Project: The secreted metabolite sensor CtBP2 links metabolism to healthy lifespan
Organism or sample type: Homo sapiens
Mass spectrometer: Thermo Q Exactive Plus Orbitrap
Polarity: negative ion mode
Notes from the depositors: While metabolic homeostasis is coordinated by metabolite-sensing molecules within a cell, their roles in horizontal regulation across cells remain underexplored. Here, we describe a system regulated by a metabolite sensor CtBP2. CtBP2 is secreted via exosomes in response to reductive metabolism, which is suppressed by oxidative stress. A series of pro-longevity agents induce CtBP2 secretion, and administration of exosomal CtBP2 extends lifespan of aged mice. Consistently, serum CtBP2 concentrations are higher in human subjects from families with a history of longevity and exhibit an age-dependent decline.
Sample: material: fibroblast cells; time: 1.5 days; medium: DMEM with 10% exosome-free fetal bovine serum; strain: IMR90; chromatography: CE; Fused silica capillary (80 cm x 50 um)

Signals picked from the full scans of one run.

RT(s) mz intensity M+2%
222 145.098 1.6e5 -
223 682.015 3.4e4 -
223 227.101 7.8e3 -
223 243.075 1.7e5 -
223 146.101 1.3e5 -
223 241.086 3.8e4 -
223 265.057 3.4e4 -
223 683.111 1.6e4 -
223 281.031 1.3e4 -
223 363.034 6.7e3 -
224 159.114 9.5e4 -
224 781.088 5.1e3 -
225 428.856 8.1e3 -
225 141.017 2.8e4 -
225 76.970 1.4e4 -
226 271.081 1.6e5 -
226 131.082 1.6e5 -
226 445.193 1.2e5 -
226 347.216 8.3e4 -
226 543.169 7.2e4 -
226 641.146 3.1e4 -
226 293.063 1.7e4 -
226 174.101 1.3e4 -
226 325.134 1.2e4 -
226 156.078 1.1e4 -
226 309.037 8.7e3 -
226 265.113 7.9e3 -
226 269.092 6.6e3 -
226 565.151 6.0e3 -
227 369.058 4.8e4 -
227 467.035 4.4e4 -
227 739.122 1.2e4 -
227 444.972 4.8e3 -
227 565.012 1.6e4 -
227 662.988 1.0e4 -
227 98.974 5.4e3 -
228 176.936 2.5e4 -
229 304.188 1.2e4 -
229 342.143 7.0e3 -
229 230.151 6.6e3 -
230 174.947 3.4e4 -
231 75.562 1.8e4 -
231 334.879 1.2e4 -
231 432.856 7.5e3 -
231 96.960 7.4e3 -
232 108.996 3.0e4 -
232 201.136 5.6e3 -
232 696.030 5.5e3 -
233 94.981 4.1e4 -
233 75.562 1.9e4 -
233 556.002 1.8e4 -
233 76.970 1.6e4 -
235 76.970 1.5e4 -
235 98.974 6.0e3 -
236 432.856 7.7e3 -
236 555.994 4.9e3 -
238 108.996 3.0e4 -
238 311.168 1.1e4 -
239 94.981 4.4e4 -
239 76.970 1.7e4 -
241 334.223 7.6e4 -
241 176.936 3.0e4 -
241 274.202 7.6e3 -
241 237.099 6.0e3 -
243 488.877 2.5e4 -
243 512.822 1.9e4 -
243 334.879 1.5e4 -
243 586.854 1.2e4 -
244 610.799 2.1e4 -
244 414.845 6.0e3 -
244 608.836 5.3e3 -
245 352.890 6.5e3 -
245 94.981 3.5e4 -
246 244.985 5.5e3 -
246 421.122 2.2e5 2
246 519.099 6.8e4 -
246 617.076 4.3e4 -
246 715.052 2.6e4 -
246 813.030 8.8e3 -
246 419.133 7.2e3 -
246 443.104 6.4e3 -
247 75.562 1.7e4 -
249 512.822 1.8e4 -
249 414.845 5.9e3 -
249 610.799 2.2e4 -
249 334.879 1.5e4 -
250 75.562 1.8e4 -
250 432.856 8.8e3 -
250 94.981 3.9e4 -
250 108.996 3.5e4 -
250 176.936 2.8e4 -
250 488.877 2.5e4 -
250 683.267 9.5e3 -
251 586.854 1.3e4 -
251 608.836 5.4e3 -
252 180.088 8.7e4 -
252 218.043 2.0e4 -
254 583.175 1.8e5 5
254 681.152 6.4e4 6
254 779.129 3.6e4 -
